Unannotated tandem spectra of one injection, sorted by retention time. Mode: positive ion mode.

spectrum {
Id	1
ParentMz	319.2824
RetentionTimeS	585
m/z	Int.
271.2664	100
}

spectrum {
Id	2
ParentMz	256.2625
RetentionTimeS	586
m/z	Int.
67.0523	50
81.0695	50
88.0761	100
256.2602	50
}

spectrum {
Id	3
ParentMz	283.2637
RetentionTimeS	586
m/z	Int.
69.0695	100
89.0613	100
}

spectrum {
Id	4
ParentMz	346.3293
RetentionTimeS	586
m/z	Int.
98.9843	100
298.3021	50
}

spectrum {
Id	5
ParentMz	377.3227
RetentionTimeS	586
m/z	Int.
88.9738	100
}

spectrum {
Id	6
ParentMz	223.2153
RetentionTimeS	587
m/z	Int.
88.0247	100
88.0339	50
109.0978	50
134.0310	50
149.0194	50
207.0260	50
}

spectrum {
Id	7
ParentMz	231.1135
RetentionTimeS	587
m/z	Int.
189.0993	25
213.0889	25
213.1053	100
}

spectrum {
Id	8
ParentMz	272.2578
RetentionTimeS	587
m/z	Int.
57.0685	50
86.0595	50
100.0764	100
230.1348	50
254.2419	50
}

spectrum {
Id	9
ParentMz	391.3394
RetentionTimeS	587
m/z	Int.
57.0696	9
71.0821	9
149.0262	100
200.0356	9
}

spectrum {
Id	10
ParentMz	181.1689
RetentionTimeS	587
m/z	Int.
98.9745	100
124.1061	33
}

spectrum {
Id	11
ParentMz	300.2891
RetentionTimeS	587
m/z	Int.
45.0350	100
89.0520	100
}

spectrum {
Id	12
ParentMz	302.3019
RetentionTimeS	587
m/z	Int.
106.0893	100
302.2982	100
}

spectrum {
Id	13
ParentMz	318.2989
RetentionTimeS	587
m/z	Int.
88.0708	33
256.2669	100
270.2675	33
270.2813	33
}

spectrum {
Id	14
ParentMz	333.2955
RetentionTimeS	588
m/z	Int.
98.9787	100
124.0591	100
128.9570	100
164.9265	100
}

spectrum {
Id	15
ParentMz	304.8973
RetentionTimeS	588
m/z	Int.
57.0718	100
150.0489	100
164.9231	100
}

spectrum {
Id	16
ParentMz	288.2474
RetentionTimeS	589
m/z	Int.
46.0670	100
61.0299	50
109.0979	50
168.9646	100
186.1412	50
216.1400	100
217.1577	50
226.1047	50
270.2424	50
}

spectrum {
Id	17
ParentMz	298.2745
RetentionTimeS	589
m/z	Int.
59.9871	47
61.0091	16
61.0146	16
88.0195	47
89.0190	16
102.0528	16
116.0449	31
116.0570	31
117.0461	16
117.0567	16
121.0739	16
133.0682	31
136.0676	100
148.0297	31
163.1467	16
166.1000	31
193.1012	62
239.1060	62
}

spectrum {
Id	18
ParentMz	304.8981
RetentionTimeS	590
m/z	Int.
57.0718	100
112.1230	100
116.0539	100
224.8912	100
288.1959	100
}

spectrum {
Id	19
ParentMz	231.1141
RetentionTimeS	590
m/z	Int.
46.0612	26
67.0524	26
73.0288	26
107.0585	26
149.0624	26
170.0714	26
213.0891	26
213.1055	100
213.1178	26
}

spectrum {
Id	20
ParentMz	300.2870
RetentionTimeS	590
m/z	Int.
45.0304	52
79.0540	52
88.0221	52
89.0627	100
136.0658	52
}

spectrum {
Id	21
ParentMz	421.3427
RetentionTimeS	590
m/z	Int.
95.0810	100
306.8918	100
384.8803	100
}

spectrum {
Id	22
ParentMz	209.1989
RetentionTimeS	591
m/z	Int.
67.0524	11
72.0570	11
81.0759	11
109.0729	11
125.0520	11
138.0614	11
138.0780	11
138.1176	11
139.0788	22
152.1319	22
152.1389	11
153.1371	11
209.2014	100
}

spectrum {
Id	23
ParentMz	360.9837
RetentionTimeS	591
m/z	Int.
88.0208	66
116.0554	100
129.0194	66
264.9942	34
}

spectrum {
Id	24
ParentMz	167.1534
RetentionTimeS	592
m/z	Int.
42.0361	29
45.0294	29
65.0368	15
70.0670	29
77.0356	15
79.0503	15
88.0379	15
95.0523	15
96.0647	15
97.0741	15
98.1014	15
104.0527	29
105.0686	15
107.0469	15
109.0685	15
110.0864	100
122.0562	15
124.0922	29
}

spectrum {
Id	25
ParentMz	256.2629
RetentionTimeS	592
m/z	Int.
43.0157	33
43.0525	33
45.0304	67
57.0718	100
67.0501	33
67.0570	33
69.0742	67
70.0599	33
74.0568	33
81.0683	67
85.0652	33
85.0989	33
88.0749	100
89.0588	67
91.0497	33
95.0825	67
97.0977	67
102.0925	67
}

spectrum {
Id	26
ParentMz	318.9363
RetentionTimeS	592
m/z	Int.
88.0722	36
89.0561	36
102.0939	36
115.0358	36
121.0971	36
157.0571	100
257.2579	64
270.2815	36
271.2805	36
283.2813	36
301.2853	36
}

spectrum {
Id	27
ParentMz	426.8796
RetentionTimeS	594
m/z	Int.
88.9791	38
89.0679	48
142.9498	14
164.9228	14
164.9336	14
177.0278	14
178.0051	14
200.9310	24
206.0666	14
216.9917	14
222.0195	14
235.0100	14
249.0413	14
298.0497	14
329.0210	38
347.0243	24
408.8513	24
408.8741	100
}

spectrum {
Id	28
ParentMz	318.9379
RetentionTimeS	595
m/z	Int.
45.0332	57
59.9892	57
83.0886	57
89.0574	57
98.9801	57
116.0508	57
133.0988	57
157.0464	100
248.1352	57
256.2647	57
257.2780	100
270.2675	57
271.2849	100
302.2029	57
}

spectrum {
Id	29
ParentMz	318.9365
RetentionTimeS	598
m/z	Int.
57.0728	29
58.0632	29
81.0695	29
86.0960	29
87.0793	29
95.0809	29
115.0432	29
127.0571	29
139.0106	29
155.0890	29
157.0481	100
181.0893	29
185.0478	29
185.1089	29
257.2666	50
270.2790	29
}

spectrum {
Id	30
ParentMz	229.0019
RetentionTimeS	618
m/z	Int.
41.0362	50
43.0221	50
43.0534	50
46.0650	50
55.0527	50
57.0717	50
67.0512	79
68.0584	79
69.0730	79
81.0708	50
82.0760	50
83.0809	50
93.0747	50
95.0851	100
96.0853	79
99.0081	100
105.0715	50
109.1052	50
}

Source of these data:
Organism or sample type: Homo sapiens
Mass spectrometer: ABI Sciex 6600 TripleTOF
Run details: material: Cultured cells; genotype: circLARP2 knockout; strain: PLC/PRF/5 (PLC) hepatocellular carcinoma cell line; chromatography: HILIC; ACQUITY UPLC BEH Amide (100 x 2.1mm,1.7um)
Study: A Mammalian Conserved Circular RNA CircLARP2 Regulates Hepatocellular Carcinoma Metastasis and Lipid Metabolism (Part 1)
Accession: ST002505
